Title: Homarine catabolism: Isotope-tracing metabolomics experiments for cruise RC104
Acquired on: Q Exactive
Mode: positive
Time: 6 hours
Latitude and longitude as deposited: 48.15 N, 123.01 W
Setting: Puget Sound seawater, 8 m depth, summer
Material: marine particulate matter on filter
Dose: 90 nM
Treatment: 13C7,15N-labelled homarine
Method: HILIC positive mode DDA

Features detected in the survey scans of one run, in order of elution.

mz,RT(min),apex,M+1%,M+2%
211.108,19.85,6.8e3,-,-
213.281,19.87,7.3e3,-,-
140.971,19.90,1.1e4,-,-
415.981,19.90,9.2e3,-,-
243.207,19.90,7.8e3,-,-
186.185,19.92,1.0e4,-,-
248.984,19.92,1.0e4,-,-
100.051,19.92,8.3e3,-,-
497.918,19.92,7.9e3,-,-
109.101,19.92,7.8e3,-,-
238.951,19.92,7.4e3,-,-
187.126,19.92,7.3e3,-,-
123.394,19.94,9.7e3,-,-
97.065,19.94,6.7e3,-,-
142.048,19.97,1.3e4,-,-
75.094,19.97,8.7e3,-,-
289.009,19.97,7.5e3,-,-
180.997,19.97,7.0e3,-,-
317.078,19.97,7.0e3,-,-
73.040,19.97,6.8e3,-,-
115.059,19.99,1.0e4,-,-
98.985,19.99,7.0e3,-,-
141.006,19.99,6.6e3,-,-
269.974,20.01,7.9e3,-,-
283.954,20.01,7.3e3,-,-
290.269,20.01,6.9e3,-,-
208.191,20.01,6.7e3,-,-
165.064,20.06,3.8e4,-,-
142.048,20.06,1.7e4,-,-
438.997,20.06,9.8e3,-,-
117.139,20.06,8.8e3,-,-
73.078,20.06,7.5e3,-,-
101.079,20.06,7.5e3,-,-
230.084,20.06,7.3e3,-,-
281.970,20.09,1.1e4,-,-
183.078,20.09,1.1e4,-,-
179.054,20.09,8.0e3,-,-
83.018,20.09,6.9e3,-,-
384.403,20.11,1.1e4,-,-
324.217,20.11,8.7e3,-,-
345.916,20.11,8.2e3,-,-
170.096,20.11,7.7e3,-,-
84.012,20.16,4.7e4,-,-
115.557,20.16,8.9e3,-,-
150.027,20.16,8.3e3,-,-
175.054,20.16,7.9e3,-,-
168.050,20.18,8.5e3,-,-
87.056,20.18,7.5e3,-,-
259.984,20.18,6.6e3,-,-
112.088,20.18,6.6e3,-,-
256.987,20.21,9.6e3,-,-
156.982,20.23,1.4e4,-,-
375.942,20.23,7.0e3,-,-
118.123,20.23,6.9e3,-,-
194.085,20.25,5.5e4,-,-
223.021,20.25,1.4e4,-,-
142.048,20.25,1.2e4,-,-
180.073,20.25,9.8e3,-,-
181.163,20.25,9.3e3,-,-
647.883,20.25,7.4e3,-,-
167.043,20.25,6.6e3,-,-
229.199,20.28,9.1e3,-,-
83.039,20.28,8.6e3,-,-
106.038,20.28,7.5e3,-,-
234.185,20.31,1.0e4,-,-
263.960,20.31,9.0e3,-,-
217.007,20.31,7.7e3,-,-
140.017,20.33,9.1e3,-,-
453.974,20.33,8.7e3,-,-
161.999,20.33,7.8e3,-,-
221.987,20.33,7.0e3,-,-
142.048,20.35,1.3e4,-,-
301.952,20.35,7.4e3,-,-
160.003,20.37,1.2e4,-,-
60.064,20.37,8.2e3,-,-
123.066,20.37,7.5e3,-,-
285.200,20.37,7.2e3,-,-
329.964,20.37,6.7e3,-,-
88.089,20.39,7.9e3,-,-
164.034,20.39,6.6e3,-,-
193.134,20.42,6.5e3,-,-
396.093,20.44,1.4e4,-,-
126.035,20.44,1.0e4,-,-
109.076,20.44,9.2e3,-,-
152.128,20.44,6.8e3,-,-
196.975,20.44,6.6e3,-,-
180.998,20.47,7.3e3,-,-
243.016,20.47,7.1e3,-,-
179.064,20.47,7.0e3,-,-
241.010,20.49,2.1e4,-,-
89.060,20.49,9.1e3,-,-
289.984,20.49,7.4e3,-,-
156.983,20.51,1.7e4,-,-
226.053,20.51,7.6e3,-,-
195.088,20.51,6.9e3,-,-
122.688,20.54,1.0e4,-,-
96.024,20.54,7.7e3,-,-
83.018,20.56,8.6e3,-,-
128.071,20.56,8.5e3,-,-
226.159,20.56,7.4e3,-,-
245.968,20.56,7.2e3,-,-
83.086,20.56,6.9e3,-,-
165.064,20.58,3.2e4,-,-
647.883,20.58,7.2e3,-,-
165.030,20.58,7.1e3,-,-
136.971,20.60,1.4e4,-,-
252.144,20.60,9.5e3,-,-
145.028,20.60,8.4e3,-,-
384.402,20.60,7.7e3,-,-
308.990,20.60,7.7e3,-,-
83.039,20.60,7.5e3,-,-
295.978,20.60,7.0e3,-,-
433.933,20.60,6.8e3,-,-
127.073,20.63,2.8e4,-,-
223.096,20.63,1.7e4,-,-
150.027,20.63,7.7e3,-,-
416.978,20.63,7.7e3,-,-
98.985,20.63,7.4e3,-,-
260.021,20.63,7.0e3,-,-
208.191,20.63,6.8e3,-,-
102.067,20.63,6.6e3,-,-
187.126,20.63,6.6e3,-,-
161.107,20.65,1.1e4,-,-
319.115,20.65,9.9e3,-,-
439.994,20.65,8.6e3,-,-
165.051,20.65,7.8e3,-,-
105.074,20.65,7.7e3,-,-
228.105,20.65,7.0e3,-,-
502.914,20.65,6.6e3,-,-
163.029,20.68,1.3e4,-,-
397.971,20.68,1.2e4,-,-
255.953,20.68,9.3e3,-,-
259.008,20.68,6.9e3,-,-
198.128,20.68,6.8e3,-,-
182.092,20.70,6.9e3,-,-
237.954,20.70,6.9e3,-,-
438.998,20.72,9.4e3,-,-
254.999,20.72,6.8e3,-,-
196.975,20.75,1.0e4,-,-
178.123,20.75,8.1e3,-,-
308.990,20.77,7.9e3,-,-
219.983,20.77,7.1e3,-,-
165.064,20.79,3.3e4,-,-
77.039,20.79,1.1e4,-,-
517.891,20.79,9.7e3,-,-
497.918,20.79,9.5e3,-,-
88.089,20.79,8.7e3,-,-
525.893,20.79,8.3e3,-,-
117.139,20.79,6.9e3,-,-
199.169,20.82,1.1e4,-,-
317.078,20.82,7.6e3,-,-
99.988,20.82,6.7e3,-,-
229.950,20.84,7.1e3,-,-
229.199,20.84,6.9e3,-,-
158.096,20.84,6.6e3,-,-
142.005,20.86,7.2e3,-,-
73.078,20.86,6.7e3,-,-
261.946,20.88,1.4e4,-,-
158.154,20.88,1.2e4,-,-
95.086,20.88,9.4e3,-,-
101.079,20.88,7.2e3,-,-
181.994,20.90,1.0e4,-,-
255.962,20.90,8.7e3,-,-
146.081,20.93,6.7e3,-,-
73.078,20.95,7.7e3,-,-
112.051,20.95,7.4e3,-,-
197.972,20.98,9.5e3,-,-
115.059,20.98,7.8e3,-,-
95.040,21.00,8.6e3,-,-
498.950,21.00,7.4e3,-,-
118.123,21.03,7.8e3,-,-
436.342,21.03,7.7e3,-,-
84.012,21.05,4.6e4,-,-
244.934,21.05,1.3e4,-,-
121.973,21.05,1.1e4,-,-
140.971,21.05,9.9e3,-,-
224.987,21.05,9.3e3,-,-
128.071,21.05,7.8e3,-,-
156.983,21.07,1.5e4,-,-
122.970,21.07,9.9e3,-,-
142.123,21.07,7.4e3,-,-
260.021,21.07,7.0e3,-,-
193.133,21.09,6.8e3,-,-
137.056,21.09,6.7e3,-,-
227.018,21.12,2.7e4,-,-
245.968,21.12,8.0e3,-,-
149.060,21.12,7.0e3,-,-
115.557,21.14,8.2e3,-,-
433.933,21.16,9.7e3,-,-
304.937,21.16,7.7e3,-,-
232.114,21.16,7.6e3,-,-
217.007,21.16,7.5e3,-,-
124.097,21.16,7.1e3,-,-
123.015,21.16,6.9e3,-,-
268.977,21.16,6.6e3,-,-
226.180,21.19,9.2e3,-,-
224.037,21.19,8.9e3,-,-
319.115,21.19,7.4e3,-,-
220.990,21.19,7.2e3,-,-
165.064,21.21,3.2e4,-,-
105.074,21.21,8.2e3,-,-
195.088,21.21,7.6e3,-,-
329.964,21.21,6.5e3,-,-
221.987,21.24,8.6e3,-,-
180.997,21.24,8.1e3,-,-
415.981,21.24,6.9e3,-,-
203.006,21.24,6.8e3,-,-
144.043,21.26,2.2e4,-,-
88.089,21.26,8.7e3,-,-
101.108,21.28,8.9e3,-,-
142.123,21.28,8.2e3,-,-
439.994,21.28,6.6e3,-,-
115.059,21.31,1.1e4,-,-
224.979,21.31,8.8e3,-,-
345.916,21.33,7.7e3,-,-
434.929,21.33,7.3e3,-,-
165.064,21.35,3.3e4,-,-
167.043,21.35,7.3e3,-,-
295.978,21.35,7.2e3,-,-
542.940,21.37,1.1e4,-,-
144.031,21.37,8.9e3,-,-
149.117,21.37,6.8e3,-,-
268.977,21.39,1.1e4,-,-
418.952,21.39,9.8e3,-,-
117.139,21.42,7.4e3,-,-
98.985,21.42,6.6e3,-,-
375.943,21.44,7.6e3,-,-
87.056,21.44,7.2e3,-,-
109.076,21.46,7.0e3,-,-
309.954,21.49,8.8e3,-,-
234.185,21.49,8.5e3,-,-
99.988,21.49,8.2e3,-,-
145.028,21.49,7.9e3,-,-
181.939,21.49,7.5e3,-,-
156.983,21.51,1.7e4,-,-
497.918,21.51,7.3e3,-,-
125.082,21.51,6.8e3,-,-
161.107,21.54,8.9e3,-,-
112.087,21.54,7.3e3,-,-
99.092,21.54,7.3e3,-,-
232.114,21.56,8.2e3,-,-
503.911,21.56,8.2e3,-,-
254.965,21.56,7.9e3,-,-
179.054,21.58,9.0e3,-,-
102.536,21.58,7.8e3,-,-
279.001,21.58,7.6e3,-,-
302.925,21.58,7.2e3,-,-
358.201,21.61,8.6e3,-,-
237.954,21.61,8.1e3,-,-
308.957,21.61,7.5e3,-,-
230.084,21.61,7.2e3,-,-
153.051,21.63,9.1e3,-,-
498.950,21.63,7.7e3,-,-
146.081,21.63,7.7e3,-,-
238.942,21.63,7.0e3,-,-
164.136,21.66,1.7e4,-,-
123.394,21.66,1.1e4,-,-
73.078,21.66,8.0e3,-,-
177.055,21.68,2.3e4,-,-
213.281,21.68,1.1e4,-,-
142.123,21.68,7.7e3,-,-
199.189,21.68,7.1e3,-,-
124.097,21.70,8.6e3,-,-
290.269,21.70,8.4e3,-,-
354.977,21.70,7.3e3,-,-
304.937,21.70,7.2e3,-,-
101.079,21.70,7.1e3,-,-
220.990,21.70,6.8e3,-,-
180.073,21.73,1.4e4,-,-
319.114,21.73,1.1e4,-,-
95.019,21.73,8.2e3,-,-
283.954,21.73,8.2e3,-,-
165.051,21.73,7.4e3,-,-
214.971,21.73,7.0e3,-,-
289.009,21.73,6.8e3,-,-
156.982,21.75,2.0e4,-,-
142.048,21.75,1.7e4,-,-
524.896,21.75,1.0e4,-,-
121.019,21.75,9.2e3,-,-
172.958,21.75,7.5e3,-,-
180.997,21.77,7.6e3,-,-
99.100,21.77,7.3e3,-,-
198.011,21.79,1.9e4,-,-
91.543,21.79,1.3e4,-,-
123.394,21.79,9.9e3,-,-
150.027,21.79,8.7e3,-,-
117.139,21.79,7.9e3,-,-
141.006,21.79,7.1e3,-,-
138.969,21.82,1.2e4,-,-
174.001,21.82,9.9e3,-,-
416.978,21.82,9.0e3,-,-
109.101,21.82,7.8e3,-,-
142.996,21.82,7.2e3,-,-
255.953,21.82,7.1e3,-,-
115.557,21.84,9.7e3,-,-
112.051,21.84,9.0e3,-,-
142.048,21.86,1.1e4,-,-
222.112,21.86,8.2e3,-,-
167.043,21.89,9.9e3,-,-
308.957,21.89,9.5e3,-,-
647.883,21.91,9.5e3,-,-
197.972,21.91,8.6e3,-,-
203.956,21.91,8.4e3,-,-
126.035,21.91,8.1e3,-,-
167.061,21.91,6.8e3,-,-
439.994,21.93,8.7e3,-,-
304.937,21.93,8.6e3,-,-
165.064,21.96,3.3e4,-,-
125.107,21.96,9.3e3,-,-
253.961,21.96,7.2e3,-,-
110.060,21.96,6.9e3,-,-
91.055,21.98,1.4e4,-,-
112.100,21.98,1.4e4,-,-
289.958,21.98,1.1e4,-,-
96.024,21.98,7.3e3,-,-
254.965,22.01,9.6e3,-,-
226.180,22.01,7.8e3,-,-
368.958,22.01,7.7e3,-,-
73.078,22.01,7.7e3,-,-
102.536,22.03,8.5e3,-,-
259.963,22.03,7.4e3,-,-
200.005,22.03,7.2e3,-,-
234.134,22.03,6.7e3,-,-
301.952,22.05,7.6e3,-,-
156.983,22.08,1.2e4,-,-
243.016,22.08,6.8e3,-,-
123.055,22.10,8.2e3,-,-
224.979,22.10,7.1e3,-,-
101.108,22.12,9.1e3,-,-
217.007,22.12,8.6e3,-,-
87.056,22.12,8.0e3,-,-
259.008,22.12,7.7e3,-,-
179.064,22.12,7.3e3,-,-
502.914,22.15,7.7e3,-,-
268.977,22.17,7.1e3,-,-
95.040,22.17,6.6e3,-,-
142.048,22.20,1.5e4,-,-
123.015,22.20,7.5e3,-,-
558.918,22.20,6.6e3,-,-
165.064,22.22,3.3e4,-,-
83.038,22.22,1.6e4,-,-
163.075,22.22,9.5e3,-,-
324.217,22.22,8.9e3,-,-
161.999,22.22,8.4e3,-,-
123.055,22.22,7.1e3,-,-
433.933,22.22,6.6e3,-,-
103.551,22.22,6.5e3,-,-
88.089,22.24,9.7e3,-,-
259.963,22.24,7.0e3,-,-
152.128,22.26,8.6e3,-,-
88.022,22.26,7.4e3,-,-
345.916,22.29,8.2e3,-,-
109.076,22.29,8.1e3,-,-
226.180,22.29,6.9e3,-,-
142.048,22.31,1.7e4,-,-
167.061,22.31,7.4e3,-,-
308.957,22.31,7.3e3,-,-
226.053,22.31,6.9e3,-,-
140.971,22.33,9.3e3,-,-
100.051,22.33,8.4e3,-,-
302.925,22.33,7.6e3,-,-
99.092,22.33,7.0e3,-,-
358.201,22.36,8.3e3,-,-
261.018,22.36,8.2e3,-,-
172.958,22.36,7.5e3,-,-
232.113,22.36,7.3e3,-,-
183.081,22.36,7.1e3,-,-
98.060,22.38,7.4e3,-,-
136.946,22.38,7.0e3,-,-
178.082,22.40,7.4e3,-,-
142.048,22.43,1.4e4,-,-
497.918,22.43,7.4e3,-,-
87.056,22.43,6.7e3,-,-
222.112,22.45,7.8e3,-,-
178.123,22.45,7.7e3,-,-
260.912,22.45,7.1e3,-,-
83.086,22.45,7.0e3,-,-
84.058,22.47,1.1e4,-,-
243.207,22.47,7.0e3,-,-
166.072,22.50,3.0e4,-,-
112.087,22.50,7.9e3,-,-
229.199,22.50,7.7e3,-,-
234.134,22.50,6.7e3,-,-
122.071,22.50,6.6e3,-,-
147.092,22.52,1.0e4,-,-
436.342,22.52,8.5e3,-,-
434.929,22.52,8.0e3,-,-
288.924,22.52,7.7e3,-,-
217.007,22.52,7.5e3,-,-
220.990,22.52,7.5e3,-,-
117.139,22.52,7.1e3,-,-
169.122,22.52,6.9e3,-,-
165.051,22.52,6.6e3,-,-
128.954,22.54,2.4e4,-,-
158.154,22.54,1.0e4,-,-
214.971,22.54,7.6e3,-,-
154.044,22.57,4.3e4,-,-
221.017,22.57,7.4e3,-,-
127.087,22.59,1.5e4,-,-
125.047,22.59,8.5e3,-,-
